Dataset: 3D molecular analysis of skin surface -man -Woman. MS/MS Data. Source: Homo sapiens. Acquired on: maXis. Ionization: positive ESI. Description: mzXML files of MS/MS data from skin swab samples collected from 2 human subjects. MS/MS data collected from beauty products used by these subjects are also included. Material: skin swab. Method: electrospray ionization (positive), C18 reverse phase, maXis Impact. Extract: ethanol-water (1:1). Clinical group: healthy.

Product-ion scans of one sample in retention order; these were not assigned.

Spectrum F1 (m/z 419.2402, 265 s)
#MZ INTENSITY
419.236 999
417.225 535
417.169 400
369.288 319
167.075 292
263.098 281
112.906 275
163.052 275
257.090 270
297.199 270
306.149 270
401.216 270
210.094 248
372.884 248
395.145 248
221.116 238
398.276 238
417.713 238
256.111 227
345.230 227
358.272 227
187.068 221
346.166 221
399.256 221
212.101 216
385.226 216
401.161 216
217.849 211

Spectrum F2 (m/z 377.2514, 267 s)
#MZ INTENSITY
133.090 999
137.074 846
197.061 707
229.156 680
278.219 680
92.059 666
242.211 652
189.162 638
217.142 624
217.195 624
245.936 624
361.257 610
195.062 596
218.158 596
184.102 568
319.149 568
205.167 555
375.173 541
143.109 513
145.102 513
269.076 513
313.147 513
357.236 513
198.974 486
374.789 486
249.142 472
161.058 458
223.137 458

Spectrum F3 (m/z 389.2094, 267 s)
#MZ INTENSITY
177.098 999
387.205 901
323.219 852
369.276 835
149.058 819
131.050 802
283.154 802
209.114 737
195.146 720
279.156 720
356.225 720
148.015 704
328.186 704
351.228 688
238.963 672
354.260 672
266.773 655
389.205 655
179.044 622
227.120 622
364.272 622
371.191 622
387.156 622
220.274 606
304.178 606
149.028 590
191.105 573
205.127 573

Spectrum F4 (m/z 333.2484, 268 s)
#MZ INTENSITY
331.150 999
290.119 684
333.253 640
229.162 565
235.083 532
298.106 521
146.069 489
331.103 489
275.160 478
331.197 478
110.037 467
278.249 467
281.085 467
317.139 456
299.086 423
259.861 413
317.178 413
313.217 402
182.106 369
246.101 337
291.110 337
328.825 326
184.086 315
187.093 304
277.131 293
267.173 261
280.231 261
200.101 250

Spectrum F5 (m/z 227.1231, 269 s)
#MZ INTENSITY
215.094 999
133.095 981
203.065 946
185.090 910
107.082 874
186.953 750
225.136 750
211.136 714
165.043 696
198.132 696
210.163 678
159.009 660
207.146 642
193.157 624
111.082 607
148.936 607
193.969 607
195.129 589
209.146 571
149.058 393
147.168 285
206.123 268

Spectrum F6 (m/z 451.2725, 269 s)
#MZ INTENSITY
449.245 999
335.176 587
433.260 433
378.218 363
107.080 349
407.091 349
187.090 342
151.042 335
191.105 335
227.129 335
413.246 335
424.214 335
210.120 328
353.193 328
225.853 322
141.019 314
217.146 300
231.015 300
357.124 300
415.272 300
226.117 293
261.108 293
121.065 286
211.067 286
255.179 286
329.150 286
224.128 279
391.185 279

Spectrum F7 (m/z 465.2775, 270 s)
#MZ INTENSITY
245.135 999
227.132 902
261.114 766
445.231 669
463.267 630
414.651 611
386.825 592
427.232 562
309.172 543
252.171 514
463.213 514
335.113 504
183.074 495
349.161 495
223.116 475
251.129 475
393.204 475
135.086 466
230.048 466
447.222 466
311.125 446
207.098 437
419.223 437
347.189 427
153.089 417
366.204 417
385.175 417
294.147 407

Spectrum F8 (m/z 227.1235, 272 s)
#MZ INTENSITY
227.127 999
202.063 211
126.873 169
131.157 166
146.057 162
166.910 162
213.055 156
151.111 152
167.180 152
142.971 135
160.115 131
123.111 124
161.023 124
207.136 111
125.097 100
96.056 86
207.018 83
161.893 69

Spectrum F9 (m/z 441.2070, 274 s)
#MZ INTENSITY
441.211 999
439.237 142
261.111 90
353.118 65
96.963 63
315.129 62
124.991 61
267.150 61
293.212 61
403.281 58
252.082 57
204.059 55
187.103 53
227.153 53
183.136 52
279.093 52
329.132 52
245.137 51
287.130 51
327.052 49
404.253 49
431.236 48
139.038 47
283.107 47
439.193 46
132.059 44
291.116 44
333.210 44

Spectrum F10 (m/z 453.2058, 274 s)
#MZ INTENSITY
451.269 999
453.209 797
203.031 245
262.106 240
252.126 223
303.120 223
214.137 215
133.031 202
251.129 202
436.111 202
194.227 198
335.174 198
173.128 190
258.250 190
265.172 190
306.160 190
393.236 190
436.269 190
363.194 185
123.042 181
179.006 181
309.167 177
291.167 173
310.164 173
411.868 173
349.205 169
369.988 169
250.111 164

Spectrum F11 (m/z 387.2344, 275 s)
#MZ INTENSITY
387.240 999
215.269 384
241.149 377
268.153 377
372.139 363
159.084 335
260.153 335
221.759 328
163.118 321
285.096 321
143.946 314
316.208 314
369.127 314
305.175 307
335.244 307
239.068 300
246.154 280
385.265 272
369.265 259
217.104 251
313.196 251
172.103 245
372.231 245
385.169 245
385.211 245
323.090 230
326.962 230
297.066 224

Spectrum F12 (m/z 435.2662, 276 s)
#MZ INTENSITY
435.263 999
433.231 440
111.084 380
249.153 351
321.329 315
379.210 297
211.128 291
401.225 285
123.073 280
319.164 280
433.222 268
121.835 262
258.071 262
319.106 262
340.079 262
333.156 238
377.236 238
287.224 232
387.084 232
197.016 220
247.158 220
315.080 220
399.215 220
323.154 202
302.954 196
321.700 196
417.274 196
260.134 190

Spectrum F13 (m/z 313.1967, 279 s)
#MZ INTENSITY
313.198 999
149.062 340
191.099 270
145.104 262
277.217 236
105.033 222
247.073 218
295.062 214
167.098 209
275.199 205
105.071 192
107.045 188
207.138 183
107.089 179
115.045 175
140.110 175
182.079 175
189.165 170
197.019 170
295.228 170
230.105 161
235.230 161
108.983 157
164.101 157
267.166 157
79.920 153
125.100 153
247.026 148

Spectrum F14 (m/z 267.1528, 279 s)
#MZ INTENSITY
267.154 999
135.886 289
248.151 280
265.182 226
247.170 222
208.139 217
107.095 196
265.144 184
205.078 180
153.097 171
223.125 167
167.111 163
207.181 159
176.102 155
129.116 150
251.198 150
233.116 117
211.139 100
217.072 71
251.223 71
165.051 54

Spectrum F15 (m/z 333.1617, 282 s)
#MZ INTENSITY
313.207 999
139.040 977
225.091 977
307.142 977
121.101 955
312.123 933
131.050 888
296.945 888
163.106 866
179.028 866
273.199 866
203.190 844
331.265 844
251.163 822
287.106 822
291.157 822
295.213 822
331.111 822
155.103 799
304.063 799
314.265 799
154.061 755
317.214 666
331.178 644
188.109 622
331.146 577
169.971 555
213.052 555

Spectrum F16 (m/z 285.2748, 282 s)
#MZ INTENSITY
167.123 999
124.993 806
111.048 790
195.143 741
207.075 709
257.119 709
268.166 709
283.138 693
165.128 677
168.103 677
265.062 677
146.968 628
165.061 612
183.096 612
153.060 580
267.238 564
249.076 548
155.180 532
201.079 532
269.082 532
266.171 516
235.979 226
267.260 97

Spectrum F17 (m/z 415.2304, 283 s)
#MZ INTENSITY
415.233 999
227.124 242
397.223 115
289.292 100
108.094 92
223.092 91
360.215 91
123.042 89
277.177 87
365.203 87
107.087 85
209.134 85
409.029 83
311.244 80
381.221 80
125.096 78
241.100 78
296.174 78
397.173 78
239.243 76
326.127 76
341.229 74
219.103 72
399.219 72
193.122 70
214.135 70
194.166 67
379.206 65

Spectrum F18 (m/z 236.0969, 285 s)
#MZ INTENSITY
236.094 999
163.086 882
219.144 766
217.095 732
132.071 699
133.097 699
127.109 682
227.057 666
141.106 599
123.115 583
208.079 316

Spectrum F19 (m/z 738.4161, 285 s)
#MZ INTENSITY
738.416 999
735.444 712
421.243 546
351.186 537
722.771 518
149.058 462
646.836 462
450.446 453
232.091 444
452.146 444
625.367 435
734.726 435
245.075 426
272.065 426
564.287 426
451.169 416
225.076 407
365.094 398
394.872 398
610.642 398
628.381 389
275.152 379
395.200 379
581.047 379
632.725 379
396.289 370
624.103 370
686.421 370

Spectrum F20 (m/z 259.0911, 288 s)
#MZ INTENSITY
255.096 999
215.179 962
101.105 759
171.125 759
194.160 740
242.180 721
105.002 647
121.096 555
160.077 555
171.034 555
201.187 481
257.246 481
193.155 462
255.984 444

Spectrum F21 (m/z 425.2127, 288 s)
#MZ INTENSITY
425.209 999
423.237 547
409.239 532
374.085 416
346.174 408
250.026 343
140.115 328
267.114 299
229.080 292
227.061 284
283.114 284
405.182 284
407.244 284
423.202 284
313.200 277
342.208 277
155.180 270
259.118 270
272.827 270
345.248 270
274.121 255
369.162 255
405.282 248
281.142 241
293.124 241
325.265 241
351.669 241
211.067 233

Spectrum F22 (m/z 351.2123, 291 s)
#MZ INTENSITY
351.215 999
349.206 347
333.214 199
345.711 195
209.048 187
259.050 187
349.298 168
333.014 164
261.140 160
326.318 160
251.125 156
347.118 156
315.201 152
343.125 152
151.108 148
261.079 144
299.200 144
251.037 137
253.148 125
317.175 125
334.203 117
189.096 105
154.865 74

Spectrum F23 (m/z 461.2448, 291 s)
#MZ INTENSITY
441.254 999
409.653 508
349.205 482
279.159 448
268.218 439
459.236 439
237.087 422
312.168 413
458.256 413
262.112 396
389.185 379
371.149 370
427.216 370
458.972 370
229.062 362
275.160 362
451.232 353
127.113 344
164.921 344
215.033 344
331.171 344
426.279 344
277.141 327
281.141 327
382.169 327
443.226 319
213.111 310
390.191 310

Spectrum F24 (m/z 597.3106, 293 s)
#MZ INTENSITY
595.343 999
595.369 582
346.936 556
348.997 530
221.140 495
238.121 495
314.688 487
221.116 478
249.149 469
503.723 460
196.123 443
270.979 434
211.134 426
309.190 426
407.079 417
555.738 417
225.073 408
421.219 408
395.203 400
453.242 400
499.302 400
304.181 391
366.215 391
289.130 374
361.159 374
569.295 374
308.200 356
457.315 356

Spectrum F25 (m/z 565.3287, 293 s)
#MZ INTENSITY
563.302 999
563.360 704
363.212 580
256.758 571
375.192 571
175.109 533
261.169 533
562.307 524
243.151 514
203.238 495
218.123 485
243.113 485
321.064 485
183.045 476
497.351 466
507.326 457
277.174 447
305.244 447
380.172 438
227.096 428
311.118 428
330.816 428
163.111 419
293.123 419
123.111 409
325.193 409
389.205 409
415.211 409

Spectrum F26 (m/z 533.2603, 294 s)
#MZ INTENSITY
531.296 999
424.145 662
367.100 626
394.149 590
354.016 566
417.266 566
163.108 542
173.104 529
335.186 529
518.283 517
250.174 505
377.047 505
412.967 505
235.215 481
460.470 469
151.111 457
501.323 457
151.037 445
195.892 445
229.126 445
233.092 445
305.130 445
310.153 445
191.108 433
202.839 433
531.235 433
513.280 421
522.314 421

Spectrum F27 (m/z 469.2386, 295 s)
#MZ INTENSITY
467.235 999
467.209 668
469.239 497
341.196 315
467.272 304
155.011 298
109.106 292
227.132 287
279.186 287
329.186 287
428.851 276
261.140 270
401.066 270
155.090 265
291.161 265
324.852 265
379.063 265
379.260 265
451.257 265
114.087 254
199.069 254
378.168 254
230.021 248
216.029 243
413.263 243
117.065 232
383.152 232
453.247 232

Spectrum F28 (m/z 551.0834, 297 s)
#MZ INTENSITY
551.085 999
374.046 391
549.310 286
184.045 182
383.059 180
227.996 172
381.020 160
377.049 151
155.016 146
209.990 122
368.057 106
309.148 105
324.949 105
417.051 103
384.049 100
217.025 94
215.025 89
382.029 88
515.201 88
399.043 86
206.023 82
393.025 82
150.934 80
203.014 78
429.038 78
530.290 78
367.084 77
210.997 75

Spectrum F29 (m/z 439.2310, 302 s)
#MZ INTENSITY
439.235 999
244.148 215
437.286 207
151.111 187
299.145 179
209.140 171
225.082 163
370.218 155
391.222 151
271.153 147
274.002 143
437.225 143
176.100 139
381.201 139
437.192 139
357.267 135
365.177 123
373.223 123
362.235 119
256.156 115
437.213 115
259.842 111
422.241 111
98.985 103
373.188 103
419.326 100
421.317 56
388.189 36

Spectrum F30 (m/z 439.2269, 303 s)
#MZ INTENSITY
439.228 999
437.292 301
437.245 259
133.104 236
209.008 236
143.078 231
306.139 231
393.201 227
135.114 217
304.161 217
262.873 208
307.157 208
409.194 194
259.130 190
283.121 180
420.251 180
276.151 176
327.135 166
329.941 157
139.008 153
365.188 148
234.075 143
433.961 143
437.072 143
251.173 125
427.476 106
423.288 92
436.269 88

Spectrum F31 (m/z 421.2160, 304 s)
#MZ INTENSITY
419.269 999
419.235 985
253.142 482
347.660 413
378.699 413
418.686 400
215.173 351
275.157 351
281.165 337
122.106 331
250.171 331
229.144 324
133.097 303
349.191 303
418.853 303
306.334 296
296.133 289
321.143 289
89.053 282
230.112 282
124.049 276
313.221 276
223.169 269
259.169 262
386.113 262
253.082 255
324.218 255
371.345 255

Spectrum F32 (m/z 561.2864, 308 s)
#MZ INTENSITY
401.209 999
415.158 810
559.393 721
351.254 708
256.060 696
298.167 696
202.065 683
327.040 683
479.724 683
471.801 658
508.393 658
348.183 607
371.133 594
505.312 594
83.084 582
388.192 569
505.243 569
111.063 557
407.143 544
445.294 544
156.101 493
221.131 493
351.179 493
123.075 481
227.124 481
342.229 481
367.213 468
150.090 455

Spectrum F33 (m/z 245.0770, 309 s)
#MZ INTENSITY
245.079 999
226.186 243
136.969 228
134.020 224
202.162 224
237.075 219
77.980 214
178.985 209
123.056 200
135.056 200
171.078 181
158.062 171
226.093 162
203.102 147
198.830 48

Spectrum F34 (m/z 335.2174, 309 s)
#MZ INTENSITY
335.220 999
297.189 173
197.058 151
223.091 146
250.130 146
303.671 146
124.089 138
169.129 130
289.211 124
180.143 122
82.867 116
256.111 116
274.091 116
149.133 113
332.985 113
276.128 105
323.147 103
333.156 95
138.919 89
235.093 89
214.065 84
239.089 78
226.862 73
291.222 65
333.205 59
333.392 54

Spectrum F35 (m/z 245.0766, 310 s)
#MZ INTENSITY
245.079 999
192.147 164
207.038 158
205.137 155
123.007 152
180.132 146
187.834 146
87.920 134
159.957 134
218.105 131
171.102 128
188.954 128
166.168 124
167.989 124
137.009 118
207.250 118
154.994 109
219.218 109
221.096 109
189.167 106
169.064 100
187.109 100
99.046 94
162.025 91
223.062 88
149.063 85
226.216 55

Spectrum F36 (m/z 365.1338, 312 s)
#MZ INTENSITY
365.134 999
363.218 358
235.108 234
252.212 226
309.173 201
138.099 189
191.111 181
331.182 169
249.117 164
223.089 156
209.111 152
241.125 152
331.240 152
113.014 148
270.989 148
347.204 148
297.097 140
193.155 136
204.079 136
194.130 132
269.811 123
363.167 119
223.161 111
267.124 103
147.057 86
168.072 82
250.149 53
331.211 37

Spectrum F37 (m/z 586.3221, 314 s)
#MZ INTENSITY
586.325 999
125.097 263
297.938 210
369.219 204
329.937 189
562.283 189
227.136 186
422.216 186
375.221 182
543.299 182
163.923 179
415.738 179
551.836 173
583.880 173
250.167 170
287.160 170
583.808 170
345.163 167
274.259 161
571.567 158
105.067 155
365.141 155
575.313 155
114.076 148
397.189 148
437.741 148
395.216 142
567.319 142

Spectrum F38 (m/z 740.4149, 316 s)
#MZ INTENSITY
740.411 999
674.889 180
737.412 118
654.767 95
153.097 83
728.250 83
171.139 81
361.186 80
595.281 78
607.106 77
710.973 77
738.428 77
275.100 75
706.893 75
133.084 73
677.932 73
737.926 73
407.324 72
738.859 72
155.202 70
454.150 69
674.379 69
697.346 69
738.902 67
173.133 66
134.094 64
209.077 64
243.109 64

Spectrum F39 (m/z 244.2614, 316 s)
#MZ INTENSITY
244.265 999
205.141 293
226.189 254
205.161 237
227.166 226
135.049 215
217.042 181
242.273 141
198.132 85

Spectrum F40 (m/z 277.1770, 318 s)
#MZ INTENSITY
277.178 999
235.105 329
183.136 311
125.062 262
160.912 231
249.224 201
215.176 183

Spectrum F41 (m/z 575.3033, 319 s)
#MZ INTENSITY
227.123 999
387.202 938
416.242 826
521.245 693
209.088 612
350.192 612
531.965 612
194.107 591
511.589 551
271.170 540
530.957 530
557.305 530
530.630 520
279.125 510
539.290 510
572.648 510
117.067 500
261.108 500
560.355 500
106.033 489
327.116 489
369.177 479
389.225 479
559.093 479
555.353 469
217.119 459
523.406 438
542.279 438

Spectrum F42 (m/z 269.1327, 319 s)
#MZ INTENSITY
269.134 999
267.160 397
183.034 195
97.114 176
118.038 165
254.239 165
213.064 162
215.103 162
177.044 154
255.755 154
129.046 151
230.864 151
244.169 151
251.204 151
170.148 147
223.059 143
247.142 143
230.006 140
151.804 136
217.224 121
267.192 121
139.106 118
267.056 110
267.329 107
127.073 62

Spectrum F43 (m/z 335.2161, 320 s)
#MZ INTENSITY
335.219 999
333.193 402
333.163 305
180.892 204
326.246 198
290.177 173
288.102 160
277.088 154
227.171 145
209.077 135
302.698 135
205.078 129
299.162 129
130.007 126
263.009 126
312.967 122
315.236 113
151.045 107
290.024 104
273.146 101
88.912 97
92.116 94
198.121 94
93.129 88
319.220 79
323.340 79
93.106 63
330.386 57

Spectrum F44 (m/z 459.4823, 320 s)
#MZ INTENSITY
230.247 999
231.251 555
457.269 262
179.078 154
230.169 148
164.078 145
232.257 145
270.155 145
411.383 142
249.124 139
257.116 136
95.105 133
101.033 130
230.115 126
244.284 126
270.243 126
425.215 126
139.109 114
255.049 111
417.164 111
423.235 111
211.197 108
277.178 108
381.699 108
421.301 108
171.143 105
425.256 105
368.176 102

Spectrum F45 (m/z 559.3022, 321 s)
#MZ INTENSITY
373.217 999
543.320 815
355.212 547
387.250 491
401.213 424
275.199 407
387.222 324
430.790 324
246.151 307
229.135 296
150.068 290
397.205 279
516.960 279
97.110 273
488.294 268
115.056 257
231.115 257
287.140 257
356.215 257
415.244 257
109.102 251
346.251 251
400.217 251
228.129 246
369.217 246
505.360 246
223.086 234
243.132 234

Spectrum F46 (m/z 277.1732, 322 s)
#MZ INTENSITY
277.176 999
234.181 531
147.908 306
236.937 260
236.193 248
261.185 248
131.835 243
258.993 237
124.864 231
125.064 225
235.130 225
230.160 219
263.147 219
162.063 208
275.186 208
234.215 196
239.197 191
183.104 167
234.956 167
187.109 156
235.184 156
260.163 110
234.288 46
267.954 46

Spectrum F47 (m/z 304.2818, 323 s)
#MZ INTENSITY
304.283 999
256.259 318
122.077 165
258.055 159
118.082 136
137.062 136
147.113 136
230.242 132
268.261 132
155.061 119
185.984 112
274.174 112
223.155 106
123.120 103
286.287 103
271.176 99
274.246 93
234.172 89
302.282 79
121.109 46

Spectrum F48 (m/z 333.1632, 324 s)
#MZ INTENSITY
331.191 999
299.157 480
199.058 312
317.175 290
137.137 285
181.929 285
259.095 285
216.120 262
315.165 251
252.126 234
295.192 234
314.840 229
135.114 223
300.163 218
178.996 212
317.058 206
240.924 190
91.055 184
313.929 184
159.102 179
235.102 140
182.034 117
192.229 106
250.902 100
233.117 95
93.089 84
303.893 73
296.774 33

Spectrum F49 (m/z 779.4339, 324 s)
#MZ INTENSITY
779.432 999
776.488 96
481.247 75
701.458 75
171.162 74
291.191 74
475.280 74
745.355 74
777.043 74
563.337 72
612.759 72
689.872 72
776.378 71
361.213 70
714.012 70
183.064 67
405.210 67
635.235 67
757.417 67
765.403 67
274.154 65
693.987 65
231.058 64
287.127 64
747.731 64
167.080 62
229.141 62
440.286 61

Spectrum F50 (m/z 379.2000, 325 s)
#MZ INTENSITY
379.199 999
377.205 294
309.204 267
299.141 262
353.148 226
377.230 221
109.063 212
113.092 212
315.200 212
195.143 203
294.181 190
308.019 190
271.088 185
149.063 172
212.170 172
345.252 172
346.251 167
171.135 163
361.226 163
363.251 163
119.082 154
371.894 154
213.125 149
331.219 149
364.245 145
369.215 145
113.062 140
269.174 140

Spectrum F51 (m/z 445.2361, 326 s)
#MZ INTENSITY
445.239 999
443.271 185
442.179 163
409.162 158
402.194 150
100.045 139
147.096 139
321.179 137
442.741 137
442.774 137
219.120 134
336.141 134
443.316 131
199.159 126
434.777 126
171.142 123
235.135 123
338.199 123
427.261 123
125.100 121
210.833 121
249.167 121
243.172 115
253.142 115
275.113 112
335.240 110
334.177 107
343.213 107
